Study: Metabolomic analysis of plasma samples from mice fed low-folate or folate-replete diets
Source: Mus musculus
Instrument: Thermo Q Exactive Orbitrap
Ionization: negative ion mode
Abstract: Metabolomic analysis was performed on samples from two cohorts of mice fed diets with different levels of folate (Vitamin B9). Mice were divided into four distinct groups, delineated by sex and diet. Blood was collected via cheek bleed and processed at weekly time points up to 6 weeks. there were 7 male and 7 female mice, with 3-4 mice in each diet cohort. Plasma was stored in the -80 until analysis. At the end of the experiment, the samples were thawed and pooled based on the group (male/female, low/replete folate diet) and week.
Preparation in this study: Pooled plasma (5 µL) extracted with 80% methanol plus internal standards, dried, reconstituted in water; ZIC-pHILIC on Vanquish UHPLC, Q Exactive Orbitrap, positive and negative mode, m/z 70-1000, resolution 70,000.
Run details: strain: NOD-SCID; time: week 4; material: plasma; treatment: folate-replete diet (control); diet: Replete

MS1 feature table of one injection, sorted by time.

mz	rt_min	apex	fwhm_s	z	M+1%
401.158	7.80	5.0e4	24	-	-
253.020	7.80	3.7e4	15	-	-
330.998	7.80	3.6e4	11	-	-
212.024	7.82	3.8e5	13	-	-
869.819	7.82	1.6e5	25	-	-
871.418	7.82	4.3e4	15	-	-
967.134	7.84	6.5e4	15	-	-
213.077	7.84	6.2e4	30	-	-
850.738	7.84	4.7e4	11	-	-
961.687	7.84	4.5e4	8	-	-
324.073	7.86	1.3e5	18	1	17
351.200	7.86	5.6e4	11	-	-
304.081	7.88	4.3e4	11	-	-
326.063	7.88	3.6e4	12	-	-
341.173	7.90	1.3e5	13	-	-
301.141	7.90	4.1e4	9	-	-
363.155	7.90	3.8e4	12	-	-
246.099	7.92	1.9e5	12	-	-
216.088	7.92	1.2e5	11	-	-
88.041	7.92	4.9e4	38	-	-
851.240	7.92	4.0e4	15	-	-
219.052	7.94	2.6e5	11	1	9
160.098	7.94	7.8e4	9	-	-
222.099	7.96	3.0e5	12	1	9
159.078	7.96	6.3e4	13	-	-
327.160	7.96	5.7e4	12	-	-
225.039	7.96	5.0e4	8	-	-
141.017	7.98	7.5e4	11	-	-
790.562	7.98	5.6e4	22	-	-
290.069	7.98	5.4e4	13	-	-
262.130	7.98	4.6e4	7	-	-
224.003	7.98	3.9e4	17	-	-
245.044	7.98	3.7e4	17	-	-
216.100	8.00	2.4e5	15	-	-
158.119	8.00	8.4e4	12	-	-
278.071	8.00	5.0e4	13	-	-
283.069	8.02	5.1e4	17	-	-
360.124	8.04	2.3e5	31	1	16
299.069	8.04	4.3e4	10	-	-
343.116	8.06	2.0e5	11	1	15
202.084	8.06	6.0e4	10	-	-
154.063	8.06	4.2e4	62	-	-
259.076	8.06	3.7e4	8	-	-
242.115	8.08	3.3e5	18	-	-
225.089	8.08	8.1e4	14	-	-
99.045	8.08	3.7e4	23	-	-
313.069	8.09	1.9e5	11	1	15
361.008	8.09	1.6e5	14	-	-
358.881	8.09	4.8e4	21	-	-
206.031	8.09	4.7e4	31	-	-
360.012	8.09	4.2e4	14	-	-
416.081	8.09	4.1e4	15	-	-
134.973	8.11	5.0e4	17	-	-
220.937	8.11	4.7e4	38	-	-
228.932	8.11	4.3e4	21	-	-
253.093	8.11	4.1e4	12	-	-
132.067	8.11	3.8e4	21	-	-
94.984	8.11	3.4e4	13	-	-
301.105	8.13	3.7e5	11	1	14
239.104	8.13	8.7e4	10	-	-
251.078	8.13	7.1e4	11	-	-
194.940	8.13	6.9e4	24	-	-
137.987	8.13	4.6e4	18	-	-
132.031	8.15	2.3e5	15	-	-
966.356	8.15	1.9e5	5	-	-
177.077	8.15	6.4e4	11	-	-
320.896	8.15	4.6e4	15	-	-
203.093	8.15	4.5e4	20	-	-
383.115	8.15	4.3e4	9	-	-
201.125	8.15	3.7e4	12	-	-
243.118	8.15	3.6e4	18	-	-
276.055	8.17	1.1e5	11	-	-
122.968	8.17	6.2e4	31	-	-
204.031	8.17	6.0e4	18	-	-
114.020	8.17	5.1e4	23	-	-
280.904	8.17	4.7e4	30	-	-
188.940	8.17	4.7e4	17	-	-
342.121	8.17	4.6e4	11	-	-
204.914	8.17	4.1e4	22	-	-
146.083	8.19	9.6e4	12	-	-
195.076	8.19	5.2e4	12	-	-
102.056	8.21	1.4e5	15	-	-
175.062	8.21	1.2e5	12	-	-
162.961	8.21	6.8e4	20	-	-
156.944	8.21	5.4e4	23	-	-
140.978	8.21	3.7e4	27	-	-
327.234	8.21	3.5e4	28	-	-
338.005	8.23	1.3e5	8	-	-
967.133	8.23	5.1e4	5	-	-
186.021	8.23	4.6e4	9	-	-
156.956	8.23	3.6e4	12	-	-
112.988	8.25	4.8e4	56	-	-
356.066	8.25	4.5e4	11	-	-
308.996	8.25	3.8e4	6	-	-
266.918	8.25	3.5e4	6	-	-
287.053	8.27	3.6e5	12	1	14
111.020	8.27	1.8e5	13	-	-
869.918	8.27	1.1e5	9	-	-
255.954	8.27	8.5e4	9	-	-
90.971	8.27	7.6e4	86	-	-
264.920	8.27	5.0e4	13	-	-
868.577	8.27	4.3e4	21	1	56
96.970	8.27	3.8e4	73	-	-
887.722	8.29	1.0e5	14	-	-
396.972	8.29	4.5e4	9	-	-
260.115	8.29	3.8e4	7	-	-
202.073	8.29	3.8e4	11	-	-
244.167	8.29	3.5e4	7	-	-
173.082	8.31	1.0e5	13	-	-
986.469	8.31	7.7e4	26	3	155
254.016	8.31	7.6e4	37	-	-
257.952	8.31	4.4e4	11	-	-
341.148	8.31	3.8e4	12	-	-
219.171	8.31	3.6e4	58	-	-
887.922	8.33	1.9e5	5	-	-
807.019	8.33	1.1e5	22	-	-
305.082	8.33	6.6e4	12	-	-
167.010	8.33	5.4e4	12	-	-
217.109	8.33	4.9e4	9	-	-
267.097	8.33	3.9e4	7	-	-
207.002	8.33	3.6e4	11	-	-
167.014	8.35	3.5e5	13	-	-
167.015	8.35	3.5e5	8	-	-
807.293	8.35	2.0e5	7	-	-
359.049	8.35	1.5e5	13	-	-
166.964	8.35	1.0e5	9	-	-
379.014	8.35	9.5e4	7	-	-
287.125	8.35	8.9e4	12	-	-
413.144	8.35	8.7e4	7	-	-
359.099	8.35	7.8e4	12	-	-
514.191	8.35	7.7e4	14	-	-
329.125	8.35	6.2e4	50	-	-
133.015	8.35	5.1e4	13	-	-
167.007	8.35	4.9e4	8	-	-
139.026	8.35	4.5e4	7	-	-
124.041	8.35	3.7e4	54	-	-
166.014	8.37	4.5e5	11	-	-
182.032	8.37	2.6e5	9	-	-
195.051	8.37	2.3e5	11	-	-
249.783	8.37	1.6e5	7	-	-
78.919	8.37	1.3e5	6	-	-
338.052	8.37	1.0e5	12	-	-
378.110	8.37	9.9e4	12	-	-
739.934	8.37	8.9e4	15	-	-
247.784	8.37	8.2e4	6	-	-
204.977	8.37	6.4e4	9	-	-
183.016	8.37	5.8e4	8	-	-
379.031	8.37	5.7e4	5	-	-
373.007	8.37	5.3e4	6	-	-
448.932	8.37	4.3e4	8	-	-
444.961	8.37	4.3e4	9	-	-
94.984	8.37	3.9e4	12	-	-
301.044	8.37	3.8e4	24	-	-
377.060	8.37	3.8e4	11	-	-
116.960	8.37	3.7e4	100	-	-
175.025	8.37	3.4e4	15	-	-
80.917	8.39	3.0e5	4	-	-
124.015	8.39	2.1e5	11	-	-
171.848	8.39	1.9e5	8	-	-
211.002	8.39	1.7e5	8	-	-
888.023	8.39	1.6e5	6	2	57
152.996	8.39	1.0e5	9	-	-
260.781	8.39	8.5e4	7	-	-
887.621	8.39	7.0e4	13	-	-
165.006	8.39	6.9e4	11	-	-
251.781	8.39	6.7e4	7	-	-
256.785	8.39	5.2e4	6	-	-
184.062	8.39	5.0e4	144	-	-
396.168	8.39	4.5e4	16	-	-
231.088	8.39	3.4e4	48	-	-
347.048	8.41	2.7e5	7	-	-
413.072	8.41	2.5e5	8	-	-
267.748	8.41	2.2e5	7	-	-
888.124	8.41	1.7e5	16	-	-
269.746	8.41	1.7e5	7	-	-
163.025	8.41	1.6e5	11	-	-
807.383	8.41	1.4e5	11	-	-
226.761	8.41	9.3e4	5	-	-
103.004	8.41	9.2e4	11	-	-
258.783	8.41	8.8e4	7	-	-
369.030	8.41	8.2e4	7	-	-
229.072	8.41	6.0e4	124	-	-
740.099	8.41	5.8e4	13	-	-
271.744	8.41	4.6e4	6	-	-
159.030	8.41	4.2e4	18	-	-
135.045	8.41	4.2e4	132	-	-
354.656	8.41	4.0e4	8	-	-
222.765	8.43	4.5e5	8	-	-
224.763	8.43	3.7e5	7	-	-
220.767	8.43	1.9e5	7	-	-
807.202	8.43	1.8e5	12	-	-
97.004	8.43	1.6e5	12	-	-
332.126	8.43	1.1e5	11	-	-
807.566	8.43	9.5e4	14	-	-
888.423	8.43	9.1e4	19	-	-
265.750	8.43	8.5e4	7	-	-
394.959	8.43	6.7e4	21	-	-
363.023	8.43	5.9e4	9	-	-
331.054	8.43	5.7e4	8	-	-
167.045	8.43	4.8e4	15	-	-
303.059	8.45	4.2e5	8	1	10
181.072	8.45	3.8e5	12	-	-
316.982	8.45	3.5e5	13	-	-
225.796	8.45	2.6e5	7	-	-
127.898	8.45	2.3e5	92	-	-
807.110	8.45	2.1e5	13	-	-
887.822	8.45	1.7e5	7	2	78
167.030	8.45	1.7e5	12	-	-
337.064	8.45	1.6e5	6	-	-
325.041	8.45	1.6e5	7	-	-
182.811	8.45	1.4e5	9	-	-
368.125	8.45	1.4e5	9	-	-
327.058	8.45	1.2e5	7	-	-
333.070	8.45	6.1e4	6	-	-
333.996	8.45	6.1e4	13	-	-
248.974	8.45	6.0e4	106	-	-
346.081	8.45	4.6e4	7	-	-
304.708	8.45	3.7e4	8	-	-
248.946	8.47	3.5e5	12	-	-
325.096	8.47	3.4e5	7	-	-
322.084	8.47	2.1e5	13	-	-
334.993	8.47	1.9e5	12	-	-
238.008	8.47	1.5e5	13	-	-
324.099	8.47	1.2e5	7	-	-
257.734	8.47	1.0e5	6	-	-
179.019	8.47	1.0e5	9	-	-
259.732	8.47	9.5e4	5	-	-
739.766	8.47	9.4e4	16	-	-
315.057	8.47	9.4e4	6	-	-
260.998	8.47	5.0e4	9	-	-
157.012	8.47	4.2e4	6	-	-
260.943	8.47	4.1e4	5	-	-
213.785	8.49	3.9e5	7	-	-
246.948	8.49	3.5e5	11	-	-
215.782	8.49	2.4e5	7	-	-
211.787	8.49	1.9e5	8	-	-
142.918	8.49	1.3e5	12	-	-
888.222	8.49	1.2e5	21	-	-
140.920	8.49	1.1e5	12	-	-
258.733	8.49	1.0e5	8	-	-
217.780	8.49	9.8e4	6	-	-
315.985	8.49	9.0e4	12	-	-
262.996	8.49	6.4e4	9	-	-
352.657	8.49	5.1e4	8	-	-
195.811	8.51	3.7e5	12	-	-
216.781	8.51	3.5e5	8	-	-
278.057	8.51	3.2e5	8	-	-
344.147	8.51	3.1e5	12	-	-
199.805	8.51	2.2e5	13	-	-
212.786	8.51	2.0e5	9	-	-
214.996	8.51	1.8e5	7	-	-
260.731	8.51	1.5e5	8	-	-
257.820	8.51	1.1e5	5	-	-
262.729	8.51	9.0e4	6	-	-
135.026	8.51	8.6e4	6	-	-
224.980	8.51	7.3e4	7	-	-
337.005	8.51	7.2e4	7	-	-
246.099	8.51	7.1e4	9	-	-
428.087	8.51	6.6e4	8	-	-
214.957	8.51	5.5e4	6	-	-
353.091	8.51	5.0e4	9	-	-
256.736	8.51	4.9e4	5	-	-
189.041	8.51	3.9e4	6	-	-
260.759	8.51	3.5e4	11	-	-
317.982	8.51	3.4e4	9	-	-
197.808	8.53	4.5e5	12	-	-
214.784	8.53	3.9e5	8	-	-
173.829	8.53	2.2e5	9	-	-
218.779	8.53	1.6e5	8	-	-
332.860	8.53	1.4e5	12	-	-
192.989	8.53	1.0e5	7	-	-
807.475	8.53	8.9e4	7	-	-
201.803	8.53	7.2e4	9	-	-
426.089	8.53	7.0e4	8	-	-
339.003	8.53	6.5e4	6	-	-
216.993	8.53	5.8e4	5	-	-
306.708	8.53	5.2e4	11	-	-
216.954	8.53	5.1e4	6	-	-
255.882	8.53	5.0e4	12	-	-
238.936	8.53	4.5e4	6	-	-
228.088	8.55	5.0e5	8	-	-
346.163	8.55	4.1e5	26	1	20
236.963	8.55	1.7e5	8	-	-
330.862	8.55	1.5e5	11	-	-
238.961	8.55	1.3e5	11	-	-
966.353	8.55	7.3e4	6	-	-
288.993	8.55	6.5e4	11	-	-
204.031	8.55	6.4e4	9	-	-
308.707	8.55	6.2e4	11	-	-
305.055	8.55	6.0e4	8	-	-
694.093	8.55	5.4e4	5	-	-
184.823	8.55	4.8e4	6	-	-
253.884	8.55	3.4e4	6	-	-
254.883	8.57	4.6e5	9	-	-
99.009	8.57	4.3e5	13	-	-
252.885	8.57	3.7e5	9	-	-
174.829	8.57	2.8e5	23	-	-
111.009	8.57	2.7e5	14	-	-
232.083	8.57	2.2e5	9	-	-
114.031	8.57	1.7e5	15	-	-
176.826	8.57	1.1e5	24	-	-
273.110	8.57	1.1e5	9	-	-
152.872	8.57	9.8e4	14	-	-
182.825	8.57	9.3e4	9	-	-
376.867	8.57	7.5e4	7	-	-
297.074	8.57	6.8e4	11	-	-
648.147	8.57	6.7e4	9	-	-
293.055	8.57	6.5e4	8	-	-
154.870	8.57	6.5e4	6	-	-
290.991	8.57	6.4e4	11	-	-
195.011	8.57	5.0e4	11	-	-
374.870	8.57	4.4e4	8	-	-
696.091	8.57	4.3e4	6	-	-
292.087	8.57	4.3e4	5	-	-
259.119	8.57	3.8e4	9	-	-
191.057	8.57	3.6e4	33	-	-
138.876	8.58	2.4e5	12	-	-
301.105	8.58	2.2e5	12	-	-
217.049	8.58	1.9e5	13	-	-
226.013	8.58	1.9e5	12	-	-
193.014	8.58	1.4e5	9	-	-
292.005	8.58	5.7e4	11	-	-
190.036	8.58	5.4e4	12	-	-
72.240	8.58	5.3e4	8	-	-
417.181	8.58	5.2e4	18	-	-
290.007	8.58	5.2e4	14	-	-
135.895	8.58	4.8e4	9	-	-
180.828	8.58	4.6e4	8	-	-
337.899	8.58	4.0e4	8	-	-
336.960	8.58	3.9e4	11	-	-
330.920	8.60	4.4e5	11	1	21
311.126	8.60	4.4e5	9	1	16
262.094	8.60	1.5e5	9	-	-
247.041	8.60	1.1e5	9	-	-
140.873	8.60	8.3e4	11	-	-
280.013	8.60	7.9e4	7	-	-
219.046	8.60	7.3e4	11	-	-
294.994	8.60	7.1e4	12	-	-
145.015	8.60	6.7e4	15	-	-
260.918	8.60	6.5e4	9	-	-
228.010	8.60	5.4e4	16	-	-
891.719	8.60	5.3e4	8	-	-
335.903	8.60	5.1e4	6	-	-
212.929	8.60	5.0e4	8	-	-
686.120	8.60	5.0e4	5	-	-
258.921	8.62	4.1e5	12	-	-
842.307	8.62	2.1e5	12	1	53
311.913	8.62	1.5e5	8	-	-
177.041	8.62	1.3e5	9	-	-
420.647	8.62	1.3e5	8	-	-
268.902	8.62	1.3e5	16	-	-
211.932	8.62	1.0e5	11	-	-
172.073	8.62	9.9e4	12	-	-
257.925	8.62	9.4e4	11	-	-
742.847	8.62	8.5e4	9	-	-
810.472	8.62	7.5e4	5	-	-
278.015	8.62	6.7e4	6	-	-
285.046	8.62	5.9e4	15	-	-
256.048	8.62	5.6e4	11	-	-
213.078	8.62	5.2e4	8	-	-
218.807	8.62	4.5e4	10	-	-
209.935	8.64	2.5e5	9	-	-
136.878	8.64	2.4e5	12	-	-
336.899	8.64	1.9e5	9	-	-
276.932	8.64	1.8e5	9	-	-
287.912	8.64	1.7e5	10	-	-
320.093	8.64	1.4e5	13	-	-
180.060	8.64	1.3e5	9	-	-
152.884	8.64	8.7e4	20	-	-
166.044	8.64	7.1e4	8	-	-
259.921	8.64	6.9e4	8	-	-
289.909	8.64	6.3e4	10	-	-
376.137	8.64	5.5e4	9	-	-
252.942	8.64	4.7e4	9	-	-
229.120	8.64	4.7e4	9	-	-
361.975	8.64	4.5e4	13	-	-
288.910	8.66	4.5e5	13	-	-
198.955	8.66	2.7e5	12	-	-
275.054	8.66	2.0e5	15	-	-
994.910	8.66	1.7e5	7	-	-
233.925	8.66	1.6e5	12	-	-
364.955	8.66	1.5e5	6	-	-
329.923	8.66	1.2e5	9	-	-
234.922	8.66	9.6e4	12	-	-
150.887	8.66	8.9e4	20	-	-
269.015	8.66	8.0e4	7	-	-
238.022	8.66	6.1e4	9	-	-
398.982	8.66	6.0e4	5	-	-
216.810	8.66	5.7e4	10	-	-
145.062	8.66	4.3e4	9	-	-
360.012	8.68	4.4e5	12	-	-
146.867	8.68	2.3e5	13	-	-
438.985	8.68	1.9e5	10	-	-
362.957	8.68	1.5e5	7	-	-
364.890	8.68	1.4e5	6	-	-
396.985	8.68	1.1e5	9	-	-
548.060	8.68	1.0e5	9	-	-
304.017	8.68	9.5e4	21	-	-
148.864	8.68	7.0e4	10	-	-
464.982	8.68	6.7e4	7	-	-
